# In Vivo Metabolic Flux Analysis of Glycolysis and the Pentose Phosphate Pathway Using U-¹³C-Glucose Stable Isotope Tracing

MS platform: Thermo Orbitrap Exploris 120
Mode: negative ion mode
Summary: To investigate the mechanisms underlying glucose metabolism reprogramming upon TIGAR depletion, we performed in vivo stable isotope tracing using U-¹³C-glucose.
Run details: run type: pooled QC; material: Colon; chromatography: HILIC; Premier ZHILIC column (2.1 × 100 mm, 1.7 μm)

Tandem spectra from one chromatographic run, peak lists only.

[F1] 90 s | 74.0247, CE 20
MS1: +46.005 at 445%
74.025 100.0%

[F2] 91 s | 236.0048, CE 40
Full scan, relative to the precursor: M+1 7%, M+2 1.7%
59.014 100.0%
61.989 3.9%
132.971 2.7%
176.960 3.5%
191.984 7.7%
201.072 10.4%
202.079 35.2%
203.087 36.5%

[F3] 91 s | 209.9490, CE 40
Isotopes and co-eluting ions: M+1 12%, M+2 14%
61.988 100.0%
202.079 3.3%
203.087 3.2%
209.949 33.3%

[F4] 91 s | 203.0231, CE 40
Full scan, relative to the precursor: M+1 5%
59.014 100.0%
159.034 4.5%
201.071 17.6%
203.023 12.4%

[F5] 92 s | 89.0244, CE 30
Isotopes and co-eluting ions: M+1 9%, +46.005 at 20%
61.389 3.2%
89.024 100.0%

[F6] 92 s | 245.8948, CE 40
61.988 100.0%
153.908 3.1%
199.902 22.0%
201.072 2.1%
202.079 8.9%
203.087 7.6%
245.895 16.5%

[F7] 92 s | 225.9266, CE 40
61.988 100.0%
201.071 2.5%
202.079 7.2%
203.087 7.8%
225.927 29.4%

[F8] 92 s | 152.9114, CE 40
61.989 4.1%
80.239 2.4%
106.918 100.0%

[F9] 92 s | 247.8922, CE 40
61.988 100.0%
63.993 3.9%
201.071 5.4%
201.900 20.9%
202.079 19.4%
203.087 15.8%
247.893 16.6%

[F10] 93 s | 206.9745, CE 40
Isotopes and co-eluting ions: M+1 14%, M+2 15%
61.988 100.0%
201.071 8.9%
202.079 23.5%
203.087 23.9%
206.975 9.8%

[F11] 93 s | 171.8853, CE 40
53.900 2.4%
61.988 63.7%
115.017 2.7%
125.893 100.0%
171.886 13.1%

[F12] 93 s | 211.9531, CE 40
61.988 100.0%
63.992 2.8%
201.071 6.9%
202.079 21.9%
203.087 19.6%

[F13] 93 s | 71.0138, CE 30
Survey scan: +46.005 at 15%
58.760 4.4%
71.014 100.0%

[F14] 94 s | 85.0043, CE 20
52.373 71.7%
59.014 100.0%
82.153 73.4%

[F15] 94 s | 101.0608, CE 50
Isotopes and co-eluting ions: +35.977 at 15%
65.904 15.0%
91.040 15.1%
101.061 100.0%

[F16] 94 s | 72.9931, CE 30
72.379 1.6%
72.993 36.0%
73.030 100.0%

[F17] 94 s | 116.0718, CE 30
99.926 31.1%
116.072 100.0%

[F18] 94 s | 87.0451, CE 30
54.260 19.2%
59.014 32.7%
68.666 17.3%
69.534 16.5%
87.045 100.0%

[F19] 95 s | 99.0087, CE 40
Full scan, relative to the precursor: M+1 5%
59.014 100.0%
72.993 68.9%
73.997 65.6%

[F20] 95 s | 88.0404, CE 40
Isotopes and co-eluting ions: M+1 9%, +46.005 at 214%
50.215 7.1%
88.040 100.0%

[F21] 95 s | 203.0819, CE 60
59.014 100.0%
60.017 2.2%
61.018 2.7%
159.033 3.1%
201.071 14.4%

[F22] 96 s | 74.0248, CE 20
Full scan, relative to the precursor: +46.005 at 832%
51.037 5.6%
56.484 5.3%
62.732 5.8%
74.025 100.0%

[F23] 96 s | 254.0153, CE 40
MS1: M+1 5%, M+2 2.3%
61.989 6.4%
167.072 10.0%
180.067 18.1%
197.069 4.4%
201.025 4.6%
201.072 33.0%
202.028 4.4%
202.079 100.0%
203.087 95.3%

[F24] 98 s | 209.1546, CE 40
61.988 7.2%
142.999 9.5%
201.025 5.9%
201.072 34.5%
202.079 100.0%
203.087 89.8%
209.154 43.1%

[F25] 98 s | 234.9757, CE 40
59.014 100.0%
60.017 4.9%
87.972 2.7%
89.978 3.2%
116.929 4.5%
133.969 6.3%
152.972 3.5%
176.971 3.5%
177.957 4.3%
194.982 65.6%
201.024 3.1%
201.072 13.9%
202.079 51.1%
203.087 45.2%

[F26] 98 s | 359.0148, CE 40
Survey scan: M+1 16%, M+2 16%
59.014 53.8%
174.992 18.9%
201.026 15.1%
201.071 30.2%
202.079 94.9%
203.087 100.0%
212.196 4.3%
217.003 63.3%
217.027 6.0%

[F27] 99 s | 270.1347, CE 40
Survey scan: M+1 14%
59.014 7.3%
78.919 4.7%
139.077 5.6%
179.975 3.9%
193.031 3.7%
201.026 4.5%
201.072 32.7%
202.079 100.0%
203.087 98.0%
213.063 4.8%
270.136 8.1%

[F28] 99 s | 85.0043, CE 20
57.442 90.3%
57.923 87.7%
69.436 100.0%

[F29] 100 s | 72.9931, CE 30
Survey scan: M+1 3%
72.993 86.9%
73.030 100.0%

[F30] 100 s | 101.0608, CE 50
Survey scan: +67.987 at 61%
59.014 19.5%
73.996 20.3%
101.061 100.0%
